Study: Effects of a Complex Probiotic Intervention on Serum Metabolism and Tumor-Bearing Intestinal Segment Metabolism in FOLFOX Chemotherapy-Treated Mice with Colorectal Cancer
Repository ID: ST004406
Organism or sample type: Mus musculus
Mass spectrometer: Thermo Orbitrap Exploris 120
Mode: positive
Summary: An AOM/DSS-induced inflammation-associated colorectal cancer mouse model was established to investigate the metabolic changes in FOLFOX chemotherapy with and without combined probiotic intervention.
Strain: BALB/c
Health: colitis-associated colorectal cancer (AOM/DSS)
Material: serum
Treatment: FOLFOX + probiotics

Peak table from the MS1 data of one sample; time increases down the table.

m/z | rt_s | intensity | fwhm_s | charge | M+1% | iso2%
277.895 | 184 | 8.0e4 | 3 | - | - | -
334.864 | 184 | 8.0e4 | 4 | - | - | -
515.695 | 184 | 5.7e4 | 3 | - | - | -
365.157 | 184 | 5.6e4 | 5 | - | - | -
102.091 | 185 | 9.9e5 | 10 | - | - | -
298.813 | 185 | 2.9e5 | 5 | - | - | -
354.780 | 185 | 1.6e5 | 4 | - | - | -
162.900 | 185 | 1.4e5 | 9 | - | - | -
78.956 | 185 | 1.3e5 | 7 | - | - | -
216.868 | 185 | 1.2e5 | 4 | - | - | -
201.984 | 185 | 1.2e5 | 3 | - | - | -
105.110 | 185 | 9.9e4 | 10 | - | - | -
277.105 | 185 | 8.9e4 | 5 | - | - | -
300.811 | 185 | 8.1e4 | 5 | - | - | -
436.726 | 185 | 7.2e4 | 3 | - | - | -
158.129 | 185 | 5.3e4 | 9 | - | - | -
170.096 | 185 | 4.7e4 | 12 | - | - | -
356.778 | 185 | 4.7e4 | 3 | - | - | -
398.770 | 185 | 4.6e4 | 3 | - | - | -
241.155 | 185 | 2.7e5 | 10 | 1 | 14 | -
382.272 | 185 | 6.8e4 | 11 | - | - | -
133.079 | 185 | 5.2e4 | 12 | - | - | -
174.124 | 186 | 1.3e6 | 4 | 1 | 8 | -
141.066 | 186 | 1.2e6 | 6 | 1 | 7 | -
174.113 | 186 | 1.0e6 | 3 | - | - | -
229.155 | 186 | 5.7e5 | 13 | 1 | 11 | -
70.065 | 186 | 5.6e5 | 11 | 1 | 6 | -
189.087 | 186 | 4.5e5 | 2 | - | - | -
373.133 | 186 | 2.6e5 | 3 | - | - | -
293.113 | 186 | 2.2e5 | 5 | 1 | 14 | -
188.128 | 186 | 2.1e5 | 9 | - | - | -
98.071 | 186 | 1.9e5 | 10 | - | - | -
130.050 | 186 | 1.2e5 | 3 | - | - | -
119.118 | 186 | 1.1e5 | 9 | - | - | -
199.999 | 186 | 9.3e4 | 12 | - | - | -
193.962 | 186 | 8.5e4 | 4 | - | - | -
266.054 | 186 | 6.8e4 | 7 | - | - | -
123.055 | 186 | 5.4e4 | 8 | - | - | -
280.162 | 186 | 5.2e4 | 13 | - | - | -
231.918 | 186 | 4.6e4 | 3 | - | - | -
95.060 | 187 | 8.5e4 | 8 | - | - | -
200.997 | 187 | 6.1e4 | 11 | - | - | -
73.084 | 187 | 5.4e4 | 8 | - | - | -
87.067 | 187 | 5.1e4 | 7 | - | - | -
399.765 | 187 | 4.7e4 | 5 | - | - | -
166.051 | 187 | 4.5e4 | 12 | - | - | -
184.045 | 187 | 4.4e4 | 12 | - | - | -
89.071 | 188 | 1.8e5 | 10 | - | - | -
125.071 | 188 | 1.1e5 | 12 | - | - | -
168.077 | 188 | 1.1e5 | 8 | - | - | -
100.076 | 188 | 9.2e4 | 11 | - | - | -
139.098 | 188 | 8.4e4 | 9 | - | - | -
167.048 | 188 | 7.8e4 | 11 | - | - | -
180.102 | 188 | 7.2e4 | 6 | - | - | -
266.152 | 188 | 6.9e4 | 11 | - | - | -
100.039 | 188 | 6.5e4 | 6 | - | - | -
257.124 | 188 | 6.3e4 | 6 | - | - | -
213.123 | 188 | 5.2e4 | 6 | - | - | -
144.113 | 188 | 4.9e4 | 9 | - | - | -
127.087 | 188 | 4.6e4 | 10 | - | - | -
111.055 | 189 | 1.5e6 | 9 | 1 | 6 | 2
83.060 | 189 | 7.1e5 | 11 | - | - | -
97.076 | 189 | 3.0e5 | 12 | - | - | -
110.071 | 189 | 1.7e5 | 7 | - | - | -
228.160 | 189 | 1.3e5 | 4 | - | - | -
147.113 | 189 | 1.1e5 | 12 | - | - | -
130.159 | 189 | 1.0e5 | 12 | - | - | -
129.066 | 189 | 9.9e4 | 10 | - | - | -
445.184 | 189 | 7.7e4 | 11 | - | - | -
135.121 | 189 | 7.3e4 | 11 | - | - | -
125.107 | 189 | 6.5e4 | 11 | - | - | -
158.154 | 189 | 6.3e4 | 11 | - | - | -
182.032 | 189 | 5.7e4 | 12 | - | - | -
120.081 | 189 | 5.6e4 | 11 | - | - | -
113.107 | 189 | 5.3e4 | 10 | - | - | -
332.162 | 189 | 5.1e4 | 10 | - | - | -
158.973 | 189 | 4.9e4 | 11 | - | - | -
110.060 | 189 | 4.8e4 | 11 | - | - | -
152.022 | 189 | 4.7e4 | 9 | - | - | -
138.055 | 189 | 4.4e4 | 10 | - | - | -
181.097 | 189 | 4.4e4 | 5 | - | - | -
162.113 | 189 | 1.6e6 | 3 | - | - | -
74.096 | 189 | 8.2e5 | 12 | 1 | 5 | -
127.098 | 189 | 4.3e5 | 9 | 1 | 6 | 24
164.074 | 189 | 2.8e5 | 2 | 1 | 14 | -
147.047 | 189 | 2.4e5 | 2 | - | - | -
245.150 | 189 | 2.2e5 | 3 | - | - | -
131.118 | 189 | 2.0e5 | 5 | - | - | -
108.056 | 189 | 1.9e5 | 10 | - | - | -
114.091 | 189 | 1.9e5 | 13 | - | - | -
99.092 | 189 | 1.8e5 | 12 | - | - | -
451.211 | 189 | 1.5e5 | 3 | - | - | -
197.140 | 189 | 1.4e5 | 12 | - | - | -
99.055 | 189 | 1.1e5 | 10 | - | - | -
116.986 | 189 | 8.7e4 | 12 | - | - | -
228.098 | 189 | 8.5e4 | 8 | - | - | -
100.112 | 189 | 6.8e4 | 10 | - | - | -
227.139 | 189 | 6.7e4 | 4 | - | - | -
202.180 | 189 | 6.2e4 | 11 | - | - | -
233.915 | 189 | 6.2e4 | 10 | - | - | -
141.005 | 189 | 5.9e4 | 12 | - | - | -
128.082 | 189 | 5.8e4 | 11 | - | - | -
172.097 | 189 | 5.6e4 | 9 | - | - | -
235.913 | 189 | 5.2e4 | 10 | - | - | -
90.055 | 190 | 2.0e6 | 3 | - | - | -
171.017 | 190 | 7.1e5 | 3 | - | - | -
155.043 | 190 | 4.7e5 | 3 | - | - | -
274.274 | 190 | 3.6e5 | 12 | - | - | -
375.099 | 190 | 2.8e5 | 5 | 1 | 18 | -
189.160 | 190 | 2.1e5 | 12 | - | - | -
202.119 | 190 | 1.4e5 | 9 | - | - | -
446.136 | 190 | 1.2e5 | 4 | - | - | -
402.098 | 190 | 1.2e5 | 5 | - | - | -
758.569 | 190 | 1.1e5 | 12 | 1 | 44 | -
281.090 | 190 | 1.1e5 | 10 | - | - | -
139.061 | 190 | 1.0e5 | 10 | - | - | -
142.086 | 190 | 9.6e4 | 9 | - | - | -
179.118 | 190 | 9.4e4 | 10 | - | - | -
87.055 | 190 | 9.4e4 | 10 | - | - | -
610.184 | 190 | 9.3e4 | 13 | - | - | -
496.340 | 190 | 9.1e4 | 9 | - | - | -
279.093 | 190 | 9.0e4 | 9 | - | - | -
786.601 | 190 | 8.8e4 | 11 | 1 | 52 | -
216.134 | 190 | 8.5e4 | 10 | - | - | -
203.150 | 190 | 8.0e4 | 9 | - | - | -
760.583 | 190 | 7.6e4 | 11 | 1 | 36 | -
97.040 | 190 | 7.6e4 | 10 | - | - | -
304.061 | 190 | 7.1e4 | 7 | - | - | -
215.139 | 190 | 7.0e4 | 10 | - | - | -
72.044 | 190 | 6.2e4 | 4 | - | - | -
584.473 | 190 | 6.2e4 | 10 | - | - | -
102.055 | 190 | 6.2e4 | 12 | - | - | -
173.071 | 190 | 6.1e4 | 11 | - | - | -
540.447 | 190 | 5.7e4 | 10 | - | - | -
190.098 | 190 | 5.5e4 | 11 | - | - | -
686.203 | 190 | 5.3e4 | 12 | - | - | -
506.278 | 190 | 5.2e4 | 10 | - | - | -
185.092 | 190 | 5.1e4 | 11 | - | - | -
806.570 | 190 | 5.1e4 | 11 | 1 | 50 | -
117.102 | 190 | 5.1e4 | 11 | - | - | -
758.222 | 190 | 4.7e4 | 10 | 1 | 73 | -
612.183 | 190 | 4.6e4 | 11 | - | - | -
520.509 | 190 | 4.5e4 | 11 | - | - | -
628.499 | 190 | 4.5e4 | 10 | - | - | -
283.175 | 190 | 4.4e4 | 10 | - | - | -
432.280 | 190 | 4.4e4 | 9 | - | - | -
703.575 | 190 | 4.4e4 | 8 | - | - | -
76.075 | 191 | 4.5e5 | 3 | - | - | -
101.071 | 191 | 4.3e5 | 9 | - | - | -
294.037 | 191 | 3.2e5 | 2 | - | - | -
112.087 | 191 | 2.2e5 | 13 | - | - | -
246.134 | 191 | 1.7e5 | 6 | - | - | -
144.066 | 191 | 1.6e5 | 11 | - | - | -
126.055 | 191 | 1.3e5 | 12 | - | - | -
114.055 | 191 | 1.3e5 | 10 | - | - | -
106.086 | 191 | 1.2e5 | 9 | - | - | -
140.118 | 191 | 1.1e5 | 10 | - | - | -
89.035 | 191 | 1.1e5 | 9 | - | - | -
152.071 | 191 | 1.1e5 | 10 | - | - | -
85.076 | 191 | 9.8e4 | 11 | - | - | -
199.180 | 191 | 8.4e4 | 13 | - | - | -
157.097 | 191 | 8.3e4 | 7 | - | - | -
145.108 | 191 | 7.2e4 | 9 | - | - | -
269.053 | 191 | 6.8e4 | 8 | - | - | -
290.269 | 191 | 6.6e4 | 11 | - | - | -
169.061 | 191 | 6.5e4 | 10 | - | - | -
338.342 | 191 | 6.0e4 | 12 | - | - | -
239.114 | 191 | 5.8e4 | 9 | - | - | -
231.098 | 191 | 5.7e4 | 7 | - | - | -
148.097 | 191 | 5.4e4 | 10 | - | - | -
174.128 | 191 | 4.9e4 | 8 | - | - | -
391.284 | 191 | 4.9e4 | 12 | - | - | -
524.371 | 191 | 4.9e4 | 10 | - | - | -
288.253 | 191 | 4.5e4 | 10 | - | - | -
204.133 | 192 | 1.7e6 | 6 | 1 | 9 | -
256.082 | 192 | 1.5e6 | 3 | - | - | -
104.071 | 192 | 9.4e5 | 4 | 1 | 5 | -
130.098 | 192 | 9.3e5 | 13 | 1 | 6 | -
127.050 | 192 | 4.5e5 | 4 | - | - | -
124.039 | 192 | 4.4e5 | 4 | - | - | -
271.140 | 192 | 2.2e5 | 2 | - | - | -
146.980 | 192 | 1.7e5 | 10 | - | - | -
75.055 | 192 | 1.6e5 | 10 | - | - | -
153.088 | 192 | 1.4e5 | 9 | - | - | -
213.087 | 192 | 1.3e5 | 7 | - | - | -
116.082 | 192 | 1.2e5 | 10 | - | - | -
122.081 | 192 | 1.0e5 | 10 | - | - | -
188.176 | 192 | 9.8e4 | 12 | - | - | -
86.060 | 192 | 9.8e4 | 6 | - | - | -
81.045 | 192 | 9.3e4 | 11 | - | - | -
160.097 | 192 | 8.3e4 | 9 | - | - | -
147.076 | 192 | 7.8e4 | 8 | - | - | -
156.077 | 192 | 7.7e4 | 10 | - | - | -
228.196 | 192 | 7.4e4 | 10 | - | - | -
136.062 | 192 | 7.0e4 | 11 | - | - | -
217.118 | 192 | 7.0e4 | 6 | - | - | -
154.061 | 192 | 6.8e4 | 10 | - | - | -
137.107 | 192 | 6.4e4 | 10 | - | - | -
139.123 | 192 | 6.2e4 | 11 | - | - | -
200.176 | 192 | 6.2e4 | 6 | - | - | -
195.123 | 192 | 5.6e4 | 10 | - | - | -
163.050 | 192 | 5.0e4 | 7 | - | - | -
192.123 | 192 | 4.8e4 | 6 | - | - | -
170.129 | 192 | 4.6e4 | 12 | - | - | -
126.066 | 192 | 4.5e4 | 10 | - | - | -
208.156 | 192 | 4.4e4 | 11 | - | - | -
190.107 | 193 | 3.1e6 | 3 | 1 | 8 | 1
214.144 | 193 | 8.5e4 | 3 | - | - | -
161.092 | 193 | 8.1e4 | 7 | - | - | -
151.144 | 193 | 2.5e6 | 3 | - | - | -
143.082 | 193 | 1.9e6 | 5 | - | - | -
159.194 | 193 | 1.8e6 | 3 | - | - | -
86.135 | 193 | 1.6e6 | 2 | 1 | 7 | -
123.088 | 193 | 1.8e5 | 3 | - | - | -
372.238 | 193 | 1.3e5 | 3 | - | - | -
85.127 | 193 | 9.2e4 | 4 | - | - | -
181.037 | 193 | 8.3e4 | 6 | - | - | -
85.138 | 193 | 6.8e4 | 3 | - | - | -
85.124 | 193 | 4.8e4 | 3 | - | - | -
167.245 | 194 | 6.8e5 | 3 | - | - | -
83.120 | 194 | 3.5e5 | 4 | - | - | -
85.135 | 194 | 3.4e5 | 3 | - | - | -
85.136 | 194 | 2.9e5 | 3 | - | - | -
85.137 | 194 | 1.9e5 | 3 | - | - | -
614.484 | 194 | 7.9e4 | 10 | - | - | -
188.081 | 194 | 7.8e4 | 3 | - | - | -
570.458 | 194 | 7.8e4 | 9 | - | - | -
526.431 | 194 | 7.3e4 | 10 | - | - | -
482.405 | 194 | 7.0e4 | 10 | - | - | -
658.510 | 194 | 5.8e4 | 9 | - | - | -
496.421 | 194 | 4.9e4 | 10 | - | - | -
166.086 | 195 | 9.1e5 | 3 | - | - | -
196.097 | 195 | 5.0e5 | 2 | - | - | -
146.081 | 195 | 4.7e5 | 2 | - | - | -
85.128 | 195 | 3.1e5 | 2 | - | - | -
177.087 | 195 | 9.0e4 | 7 | - | - | -
289.125 | 195 | 5.0e4 | 6 | - | - | -
227.162 | 195 | 4.4e4 | 11 | - | - | -
126.103 | 196 | 2.0e6 | 3 | - | - | -
520.919 | 196 | 3.1e6 | 2 | - | - | -
107.114 | 196 | 1.6e6 | 2 | - | - | -
262.981 | 196 | 7.6e5 | 2 | - | - | -
602.922 | 197 | 3.2e6 | 2 | - | - | -
646.911 | 197 | 2.1e6 | 3 | - | - | -
104.998 | 197 | 1.4e6 | 7 | - | - | -
284.972 | 197 | 7.5e5 | 9 | - | - | -
344.984 | 197 | 7.3e5 | 2 | - | - | -
474.000 | 198 | 1.0e6 | 6 | - | - | -
299.009 | 198 | 1.0e6 | 7 | - | - | -
73.553 | 198 | 7.7e5 | 5 | - | - | -
705.955 | 198 | 7.5e5 | 7 | - | - | -
530.981 | 198 | 6.7e5 | 4 | - | - | -
688.959 | 198 | 4.9e5 | 5 | - | - | -
1153.992 | 198 | 3.1e6 | 5 | 1 | 40 | -
87.220 | 198 | 3.0e6 | 5 | - | - | -
1113.491 | 198 | 2.8e6 | 5 | 2 | 111 | -
1154.494 | 198 | 1.7e6 | 5 | 2 | 75 | -
1166.473 | 198 | 1.6e6 | 5 | - | - | -
500.991 | 198 | 1.4e6 | 5 | - | - | -
418.988 | 198 | 1.2e6 | 5 | - | - | -
1194.993 | 198 | 1.2e6 | 4 | - | - | -
597.512 | 198 | 1.2e6 | 3 | - | - | -
254.983 | 198 | 1.2e6 | 7 | - | - | -
664.998 | 198 | 1.1e6 | 5 | - | - | -
554.999 | 198 | 1.0e6 | 6 | - | - | -
745.480 | 198 | 8.9e5 | 3 | - | - | -
543.982 | 198 | 8.5e5 | 3 | - | - | -
448.978 | 198 | 7.9e5 | 5 | - | - | -
146.019 | 198 | 7.9e5 | 6 | - | - | -
830.992 | 198 | 7.8e5 | 3 | - | - | -
82.664 | 198 | 7.6e5 | 5 | - | - | -
228.022 | 198 | 5.8e5 | 3 | - | - | -
78.220 | 198 | 5.5e5 | 5 | - | - | -
283.014 | 198 | 4.8e5 | 3 | - | - | -
1183.014 | 199 | 3.1e6 | 3 | - | - | -
1130.533 | 199 | 3.0e6 | 3 | - | - | -
1171.535 | 199 | 2.7e6 | 3 | 2 | 143 | -
111.892 | 199 | 2.2e6 | 3 | - | - | -
96.332 | 199 | 2.1e6 | 5 | - | - | -
72.222 | 199 | 1.9e6 | 5 | - | - | -
76.777 | 199 | 1.7e6 | 4 | - | - | -
75.558 | 199 | 1.7e6 | 4 | - | - | -
84.669 | 199 | 1.5e6 | 3 | - | - | -
81.333 | 199 | 1.5e6 | 4 | - | - | -
105.443 | 199 | 1.3e6 | 5 | - | - | -
486.488 | 199 | 1.2e6 | 4 | - | - | -
85.889 | 199 | 1.2e6 | 3 | - | - | -
89.114 | 199 | 1.2e6 | 3 | - | - | -
93.781 | 199 | 1.2e6 | 3 | - | - | -
666.986 | 199 | 1.1e6 | 3 | - | - | -
747.002 | 199 | 1.1e6 | 4 | - | - | -
90.445 | 199 | 1.1e6 | 3 | - | - | -
80.002 | 199 | 1.1e6 | 3 | - | - | -
707.988 | 199 | 1.0e6 | 3 | - | - | -
582.995 | 199 | 1.0e6 | 5 | - | - | -
748.989 | 199 | 9.8e5 | 3 | - | - | -
871.994 | 199 | 8.6e5 | 3 | - | - | -
121.004 | 199 | 8.6e5 | 3 | - | - | -
95.000 | 199 | 8.5e5 | 3 | - | - | -
99.556 | 199 | 7.9e5 | 3 | - | - | -
829.003 | 199 | 7.9e5 | 3 | - | - | -
98.225 | 199 | 7.3e5 | 3 | - | - | -
102.892 | 199 | 7.3e5 | 3 | - | - | -
72.277 | 199 | 6.2e5 | 3 | - | - | -
81.389 | 199 | 6.0e5 | 3 | - | - | -
76.833 | 199 | 5.9e5 | 3 | - | - | -
104.112 | 199 | 5.7e5 | 3 | - | - | -
108.668 | 199 | 5.5e5 | 3 | - | - | -
517.985 | 199 | 5.5e5 | 4 | - | - | -
1165.973 | 200 | 2.4e6 | 5 | - | - | -
1183.515 | 200 | 1.9e6 | 3 | - | - | -
584.982 | 200 | 1.8e6 | 3 | - | - | -
1159.669 | 200 | 1.3e6 | 3 | - | - | -
625.984 | 200 | 1.1e6 | 3 | - | - | -
135.003 | 200 | 8.6e5 | 9 | - | - | -
391.997 | 200 | 4.7e5 | 7 | - | - | -
599.987 | 200 | 4.3e5 | 4 | - | - | -
744.978 | 200 | 3.1e6 | 5 | - | - | -
1124.970 | 200 | 3.0e6 | 5 | 1 | 34 | -
961.466 | 200 | 3.0e6 | 5 | - | - | -
1084.472 | 200 | 1.5e6 | 5 | - | - | -
868.482 | 200 | 8.1e5 | 5 | - | - | -
87.332 | 200 | 5.2e5 | 4 | - | - | -
879.462 | 201 | 3.1e6 | 6 | - | - | -
920.464 | 201 | 2.9e6 | 5 | - | - | -
516.986 | 201 | 2.8e6 | 7 | - | - | -
1002.467 | 201 | 2.6e6 | 5 | - | - | -
932.445 | 201 | 2.3e6 | 3 | - | - | -
1043.469 | 201 | 2.3e6 | 5 | - | - | -
1095.950 | 201 | 2.2e6 | 3 | - | - | -
1177.952 | 201 | 1.6e6 | 3 | - | - | -
1055.449 | 201 | 1.6e6 | 3 | - | - | -
1148.930 | 201 | 1.5e6 | 3 | - | - | -
1137.454 | 201 | 1.1e6 | 3 | - | - | -
1178.453 | 201 | 9.4e5 | 5 | - | - | -
906.973 | 201 | 9.3e5 | 6 | - | - | -
89.883 | 201 | 8.3e5 | 6 | - | - | -
742.967 | 202 | 3.1e6 | 7 | - | - | -
850.442 | 202 | 3.1e6 | 3 | - | - | -
1025.927 | 202 | 3.0e6 | 3 | - | - | -
768.439 | 202 | 3.0e6 | 3 | 2 | 47 | -
996.907 | 202 | 3.0e6 | 3 | - | - | -
468.946 | 202 | 2.9e6 | 4 | - | - | -
551.451 | 202 | 2.8e6 | 4 | - | - | -
809.441 | 202 | 2.8e6 | 3 | 2 | 131 | -
1078.910 | 202 | 2.6e6 | 3 | - | - | -
984.926 | 202 | 2.6e6 | 3 | - | - | -
973.447 | 202 | 2.6e6 | 3 | - | - | -
727.437 | 202 | 2.5e6 | 4 | 2 | 131 | -
592.452 | 202 | 2.5e6 | 4 | - | - | -
510.449 | 202 | 2.3e6 | 4 | - | - | -
1066.929 | 202 | 2.1e6 | 3 | - | - | -
780.420 | 202 | 2.1e6 | 3 | - | - | -
1107.931 | 202 | 2.0e6 | 3 | - | - | -
1160.912 | 202 | 2.0e6 | 3 | - | - | -
868.958 | 202 | 1.9e6 | 2 | - | - | -
821.421 | 202 | 1.9e6 | 3 | 2 | 51 | -
686.436 | 202 | 1.7e6 | 4 | 2 | 51 | -
104.988 | 202 | 1.6e6 | 8 | - | - | -
903.423 | 202 | 1.6e6 | 3 | - | - | -
862.422 | 202 | 1.4e6 | 3 | - | - | -
71.660 | 202 | 1.0e6 | 4 | - | - | -
80.771 | 202 | 1.0e6 | 7 | - | - | -
1056.927 | 202 | 8.6e5 | 3 | - | - | -
469.448 | 202 | 7.9e5 | 3 | - | - | -
810.915 | 202 | 3.1e6 | 4 | 1 | 23 | -
709.895 | 202 | 3.0e6 | 2 | - | - | -
144.985 | 202 | 2.9e6 | 9 | - | - | -
540.948 | 202 | 2.9e6 | 5 | 1 | 16 | -
873.901 | 202 | 2.8e6 | 3 | 1 | 25 | -
627.892 | 202 | 2.7e6 | 3 | - | - | -
955.904 | 202 | 2.3e6 | 3 | - | - | -
684.925 | 202 | 2.2e6 | 4 | - | - | -
885.882 | 202 | 2.1e6 | 3 | - | - | -
604.432 | 202 | 2.0e6 | 3 | - | - | -
974.923 | 202 | 1.9e6 | 3 | - | - | -
926.884 | 202 | 1.8e6 | 3 | - | - | -
645.434 | 202 | 1.8e6 | 3 | - | - | -
762.877 | 202 | 1.8e6 | 2 | - | - | -
739.418 | 202 | 1.8e6 | 3 | - | - | -
803.879 | 202 | 1.8e6 | 3 | - | - | -
721.876 | 202 | 1.6e6 | 3 | - | - | -
1008.886 | 202 | 1.6e6 | 3 | - | - | -
766.929 | 202 | 1.6e6 | 3 | - | - | -
458.945 | 202 | 1.5e6 | 5 | - | - | -
698.416 | 202 | 1.4e6 | 3 | - | - | -
952.942 | 202 | 1.4e6 | 3 | - | - | -
616.413 | 202 | 1.3e6 | 3 | - | - | -
657.414 | 202 | 1.3e6 | 3 | - | - | -
563.431 | 202 | 1.3e6 | 3 | - | - | -
815.859 | 202 | 1.2e6 | 3 | 1 | 51 | -
624.929 | 202 | 1.2e6 | 3 | - | - | -
522.429 | 202 | 1.1e6 | 3 | 2 | 39 | -
833.401 | 202 | 1.1e6 | 3 | 2 | 107 | -
892.917 | 202 | 1.0e6 | 3 | - | - | -
870.938 | 202 | 1.0e6 | 4 | - | - | -
792.890 | 202 | 1.0e6 | 3 | - | - | -
751.398 | 202 | 1.0e6 | 3 | 2 | 91 | -
706.932 | 202 | 1.0e6 | 3 | - | - | -
788.934 | 202 | 8.8e5 | 3 | - | - | -
